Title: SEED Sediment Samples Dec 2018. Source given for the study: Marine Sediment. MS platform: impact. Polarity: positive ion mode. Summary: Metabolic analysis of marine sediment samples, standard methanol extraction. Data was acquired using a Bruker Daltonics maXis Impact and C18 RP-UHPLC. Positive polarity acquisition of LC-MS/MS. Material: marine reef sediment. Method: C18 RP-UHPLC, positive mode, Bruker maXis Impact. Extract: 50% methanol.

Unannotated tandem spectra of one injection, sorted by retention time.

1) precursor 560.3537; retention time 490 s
90.9742 : 1%;
216.9190 : 1%;
309.2783 : 2%;
310.2808 : 1%;
560.3528 : 100%

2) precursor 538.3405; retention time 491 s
200.9523 : 2%;
216.9233 : 1%;
309.2818 : 2%;
310.2853 : 1%;
538.3395 : 100%

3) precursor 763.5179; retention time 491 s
763.5181 : 100%

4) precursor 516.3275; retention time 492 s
128.9538 : 1%;
133.0852 : 1%;
309.2785 : 3%;
516.3265 : 100%

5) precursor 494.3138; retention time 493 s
128.9526 : 1%;
133.0850 : 1%;
174.0747 : 1%;
226.9508 : 1%;
309.2791 : 3%;
310.2795 : 2%;
494.3129 : 100%

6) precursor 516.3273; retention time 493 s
89.0601 : 1%;
309.2730 : 2%;
516.3268 : 100%

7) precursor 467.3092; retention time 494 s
128.9541 : 30%;
467.3082 : 100%

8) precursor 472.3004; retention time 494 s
200.9514 : 8%;
309.2801 : 3%;
472.2991 : 100%

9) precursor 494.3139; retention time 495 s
494.3132 : 100%

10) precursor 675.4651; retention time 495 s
200.9536 : 15%;
216.9211 : 4%;
226.9512 : 3%;
264.9259 : 3%;
336.9293 : 4%;
673.4381 : 3%;
675.4655 : 100%

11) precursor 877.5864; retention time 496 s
877.5859 : 100%

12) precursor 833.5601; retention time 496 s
833.5597 : 100%

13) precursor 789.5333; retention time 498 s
789.5339 : 100%

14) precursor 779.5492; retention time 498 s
133.0854 : 1%;
177.1103 : 1%;
200.9516 : 1%;
309.2774 : 5%;
401.3069 : 1%;
776.5195 : 1%;
779.5490 : 100%

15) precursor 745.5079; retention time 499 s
745.5085 : 100%

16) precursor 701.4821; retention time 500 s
701.4815 : 100%

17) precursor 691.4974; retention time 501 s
691.4970 : 100%

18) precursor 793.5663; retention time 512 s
158.9646 : 4%;
216.9222 : 3%;
226.9532 : 5%;
793.5675 : 100%

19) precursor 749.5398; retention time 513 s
90.9765 : 4%;
158.9625 : 4%;
174.9441 : 2%;
200.9497 : 3%;
216.9208 : 6%;
226.9513 : 8%;
336.9253 : 2%;
352.9049 : 2%;
747.4866 : 2%;
749.5400 : 100%

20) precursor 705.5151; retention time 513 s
90.9751 : 1%;
158.9645 : 1%;
200.9525 : 1%;
218.9160 : 1%;
226.9509 : 4%;
232.9120 : 1%;
362.9179 : 1%;
703.4880 : 1%;
705.5130 : 100%

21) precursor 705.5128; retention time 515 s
158.9620 : 6%;
200.9496 : 2%;
226.9518 : 27%;
644.0142 : 3%;
651.4164 : 3%;
702.4869 : 2%;
703.4609 : 5%;
705.5104 : 100%

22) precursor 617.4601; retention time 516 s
218.9195 : 1%;
269.9366 : 1%;
289.9420 : 1%;
291.9431 : 1%;
311.9473 : 1%;
331.9549 : 2%;
351.9614 : 1%;
353.9562 : 1%;
393.9708 : 2%;
413.9796 : 1%;
415.9724 : 1%;
455.9891 : 1%;
457.9850 : 1%;
475.9965 : 2%;
477.9918 : 4%;
540.0071 : 7%;
558.0156 : 3%;
583.3710 : 3%;
583.8772 : 1%;
584.3698 : 1%;
614.3769 : 1%;
617.4604 : 100%

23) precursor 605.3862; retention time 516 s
200.9525 : 42%;
216.9212 : 5%;
603.4350 : 7%;
605.3882 : 100%

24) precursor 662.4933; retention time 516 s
128.9525 : 23%;
158.9653 : 22%;
200.9521 : 48%;
216.9436 : 28%;
226.9513 : 39%;
320.8569 : 21%;
662.4940 : 100%

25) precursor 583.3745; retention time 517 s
158.9627 : 2%;
200.9521 : 2%;
226.9510 : 2%;
311.2956 : 3%;
581.2915 : 3%;
583.3751 : 100%

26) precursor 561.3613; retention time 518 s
90.9753 : 3%;
218.9234 : 2%;
226.9493 : 5%;
311.3008 : 5%;
559.1245 : 2%;
559.4178 : 4%;
559.5137 : 3%;
561.3622 : 100%

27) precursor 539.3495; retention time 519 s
140.0659 : 3%;
158.9635 : 4%;
200.9518 : 24%;
206.8929 : 3%;
226.8757 : 2%;
283.2691 : 3%;
311.2950 : 5%;
537.3490 : 2%;
539.3478 : 100%

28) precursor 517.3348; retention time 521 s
184.8918 : 7%;
515.3980 : 8%;
517.3344 : 100%

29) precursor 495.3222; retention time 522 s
90.9783 : 6%;
158.9614 : 9%;
184.8893 : 7%;
226.9507 : 12%;
495.3206 : 100%

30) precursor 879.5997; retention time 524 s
90.9766 : 1%;
158.9655 : 1%;
200.9522 : 2%;
226.9538 : 2%;
336.9265 : 2%;
404.9195 : 1%;
540.8873 : 1%;
877.5828 : 1%;
879.6028 : 100%

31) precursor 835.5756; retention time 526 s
90.9790 : 1%;
158.9632 : 1%;
200.9512 : 1%;
226.9512 : 5%;
294.9373 : 1%;
362.8670 : 1%;
362.9303 : 1%;
368.8858 : 1%;
430.9135 : 1%;
833.5539 : 3%;
835.5781 : 100%

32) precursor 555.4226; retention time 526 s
90.9725 : 4%;
128.9553 : 3%;
158.9635 : 15%;
200.9561 : 3%;
216.9239 : 7%;
226.9522 : 7%;
553.3564 : 6%;
555.4250 : 100%

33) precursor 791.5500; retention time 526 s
200.9526 : 1%;
789.5312 : 2%;
791.5498 : 100%

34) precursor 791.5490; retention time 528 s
90.9757 : 4%;
158.9630 : 3%;
200.9523 : 5%;
226.9493 : 5%;
768.8260 : 3%;
789.5347 : 27%;
791.5497 : 100%

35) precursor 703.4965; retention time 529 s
158.9644 : 2%;
200.9513 : 1%;
226.9508 : 2%;
294.8593 : 1%;
430.8366 : 1%;
699.9877 : 1%;
700.4571 : 1%;
703.4974 : 100%

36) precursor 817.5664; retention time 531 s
158.9642 : 8%;
200.9543 : 5%;
216.9220 : 17%;
218.9225 : 6%;
226.9488 : 13%;
352.8966 : 5%;
817.5654 : 100%

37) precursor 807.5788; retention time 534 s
90.9786 : 1%;
140.0680 : 1%;
200.9548 : 2%;
226.9517 : 3%;
264.9284 : 1%;
336.9290 : 1%;
352.9070 : 1%;
362.9162 : 1%;
805.5505 : 1%;
807.5813 : 100%

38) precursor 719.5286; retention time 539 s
158.9639 : 5%;
174.9534 : 8%;
200.9532 : 4%;
226.9491 : 5%;
252.8781 : 4%;
310.9269 : 11%;
320.8658 : 3%;
352.9137 : 3%;
378.9149 : 6%;
695.7814 : 2%;
719.5286 : 100%

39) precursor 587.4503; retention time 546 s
158.9662 : 4%;
184.8905 : 6%;
190.9226 : 4%;
200.9545 : 10%;
216.9232 : 3%;
226.9503 : 4%;
252.8750 : 4%;
585.3886 : 4%;
587.4493 : 100%

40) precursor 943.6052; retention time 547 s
90.9772 : 5%;
140.0704 : 6%;
158.9630 : 19%;
200.9523 : 7%;
216.9230 : 5%;
226.9525 : 27%;
336.9286 : 9%;
378.9160 : 6%;
540.9086 : 4%;
794.4875 : 4%;
794.9804 : 4%;
877.5674 : 4%;
941.5983 : 4%;
943.6091 : 100%

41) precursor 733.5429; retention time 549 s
90.9769 : 2%;
158.9632 : 3%;
200.9524 : 11%;
216.9232 : 3%;
226.9524 : 9%;
326.8987 : 2%;
336.9241 : 2%;
462.8786 : 2%;
730.4825 : 8%;
730.9929 : 8%;
731.4894 : 4%;
733.5436 : 100%

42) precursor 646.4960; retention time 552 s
174.9516 : 5%;
184.8878 : 3%;
320.8639 : 4%;
646.4976 : 100%

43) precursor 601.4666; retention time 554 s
64.9770 : 2%;
128.9551 : 2%;
158.9645 : 3%;
192.9237 : 2%;
200.9537 : 18%;
226.9513 : 4%;
258.9074 : 2%;
326.9009 : 3%;
598.4016 : 3%;
598.9082 : 2%;
601.4660 : 100%

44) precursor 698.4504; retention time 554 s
90.9758 : 4%;
158.9647 : 18%;
200.9529 : 9%;
218.9218 : 8%;
226.9509 : 34%;
294.8665 : 4%;
354.8893 : 4%;
362.9283 : 9%;
698.4502 : 100%

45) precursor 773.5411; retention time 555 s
90.9770 : 1%;
158.9621 : 3%;
174.9530 : 1%;
200.9494 : 3%;
226.9507 : 12%;
232.9101 : 1%;
294.8661 : 1%;
294.9392 : 1%;
310.9250 : 2%;
336.9294 : 1%;
362.8475 : 1%;
362.9280 : 2%;
368.8873 : 1%;
378.9232 : 1%;
498.8301 : 1%;
773.5385 : 100%

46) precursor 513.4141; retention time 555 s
158.9625 : 1%;
184.8886 : 3%;
228.2329 : 3%;
256.2635 : 11%;
257.2660 : 2%;
274.2783 : 1%;
283.2640 : 13%;
284.2732 : 2%;
311.2960 : 2%;
513.4127 : 100%

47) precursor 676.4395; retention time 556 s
128.9537 : 3%;
158.9642 : 3%;
200.9517 : 44%;
226.9505 : 8%;
227.2002 : 4%;
268.9406 : 3%;
336.9278 : 8%;
404.9101 : 3%;
472.9087 : 2%;
642.9170 : 2%;
674.7595 : 6%;
676.4363 : 100%

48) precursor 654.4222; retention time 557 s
158.9639 : 2%;
200.9528 : 2%;
216.9250 : 2%;
226.9535 : 2%;
227.2016 : 3%;
252.8763 : 2%;
312.8352 : 2%;
654.4249 : 100%

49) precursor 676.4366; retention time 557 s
128.9561 : 9%;
158.9647 : 8%;
184.8891 : 6%;
200.9520 : 100%;
216.9241 : 11%;
218.9199 : 6%;
226.9542 : 14%;
336.9290 : 39%;
404.9091 : 6%;
674.7520 : 11%;
676.4363 : 23%

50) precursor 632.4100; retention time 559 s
90.9775 : 1%;
158.9650 : 2%;
200.9520 : 1%;
226.8784 : 1%;
226.9504 : 7%;
227.1978 : 2%;
252.8745 : 1%;
294.8625 : 2%;
362.8537 : 1%;
362.9247 : 1%;
430.8321 : 1%;
532.3131 : 1%;
612.0543 : 1%;
612.3889 : 1%;
612.7188 : 1%;
632.4111 : 100%

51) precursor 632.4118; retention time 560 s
158.9656 : 8%;
190.9312 : 1%;
226.8764 : 3%;
226.9515 : 18%;
242.8461 : 1%;
252.8713 : 2%;
294.8654 : 6%;
362.8474 : 1%;
632.4111 : 100%

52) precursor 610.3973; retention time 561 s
64.9784 : 1%;
200.9524 : 9%;
226.9503 : 1%;
227.1999 : 1%;
336.9308 : 1%;
610.3978 : 100%

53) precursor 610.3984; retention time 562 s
64.9790 : 2%;
158.9617 : 2%;
200.9524 : 34%;
201.9538 : 2%;
226.9515 : 3%;
227.2014 : 3%;
268.9384 : 1%;
283.2610 : 1%;
336.9263 : 4%;
610.3976 : 100%

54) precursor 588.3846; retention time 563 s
200.9515 : 1%;
227.2012 : 2%;
252.8770 : 1%;
588.3843 : 100%

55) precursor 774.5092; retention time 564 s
90.9757 : 9%;
140.0666 : 6%;
158.9643 : 14%;
200.9525 : 55%;
218.9196 : 7%;
226.9525 : 88%;
227.9587 : 9%;
232.9111 : 9%;
294.9430 : 9%;
310.8416 : 9%;
336.9213 : 13%;
362.9250 : 17%;
368.8850 : 23%;
430.8506 : 8%;
625.3834 : 10%;
771.5151 : 21%;
772.0131 : 7%;
774.5098 : 100%

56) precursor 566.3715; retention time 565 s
90.9763 : 1%;
158.9639 : 2%;
226.9514 : 3%;
227.2005 : 1%;
566.3713 : 100%

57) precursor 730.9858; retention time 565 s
90.9769 : 4%;
158.9633 : 7%;
200.9503 : 10%;
216.9239 : 3%;
226.9515 : 20%;
252.8771 : 9%;
253.8762 : 3%;
320.8611 : 10%;
362.9257 : 4%;
388.8530 : 5%;
456.8427 : 5%;
566.3682 : 4%;
581.3578 : 31%;
581.8600 : 10%;
582.3612 : 6%;
686.4418 : 4%;
727.4615 : 3%;
728.0070 : 4%;
729.4780 : 5%;
730.9825 : 100%

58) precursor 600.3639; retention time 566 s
64.9770 : 7%;
90.9773 : 12%;
158.9656 : 18%;
164.9264 : 5%;
190.9240 : 10%;
192.9199 : 8%;
200.9524 : 100%;
216.9236 : 10%;
226.9498 : 32%;
326.8958 : 13%;
336.9294 : 5%;
566.3718 : 64%;
566.8722 : 49%;
567.3751 : 40%;
567.8799 : 10%;
597.4302 : 31%;
597.5975 : 7%;
598.4324 : 9%

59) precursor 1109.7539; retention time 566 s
158.9639 : 8%;
200.9483 : 7%;
216.9241 : 3%;
226.9509 : 33%;
368.8923 : 3%;
404.9116 : 3%;
430.9102 : 8%;
1109.7561 : 100%

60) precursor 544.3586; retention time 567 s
200.9523 : 2%;
216.9216 : 1%;
226.8746 : 1%;
227.2010 : 1%;
252.8746 : 1%;
544.3580 : 100%

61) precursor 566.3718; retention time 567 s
90.9779 : 18%;
158.9640 : 26%;
184.8880 : 7%;
200.9521 : 4%;
226.8793 : 4%;
226.9527 : 54%;
228.9572 : 3%;
244.8423 : 3%;
252.8801 : 4%;
294.8700 : 5%;
310.3085 : 3%;
566.3714 : 100%

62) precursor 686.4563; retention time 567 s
90.9790 : 5%;
158.9640 : 7%;
200.9528 : 6%;
216.9218 : 13%;
218.9211 : 6%;
226.9519 : 13%;
336.9241 : 2%;
352.8970 : 2%;
416.8700 : 2%;
537.3318 : 23%;
537.8348 : 15%;
686.4580 : 100%

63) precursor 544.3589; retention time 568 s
80.9488 : 4%;
90.9758 : 3%;
158.9637 : 3%;
184.8876 : 5%;
200.9528 : 13%;
216.9218 : 5%;
226.8703 : 2%;
252.8781 : 5%;
294.8628 : 4%;
320.8615 : 2%;
362.8500 : 2%;
541.5424 : 2%;
544.3575 : 100%
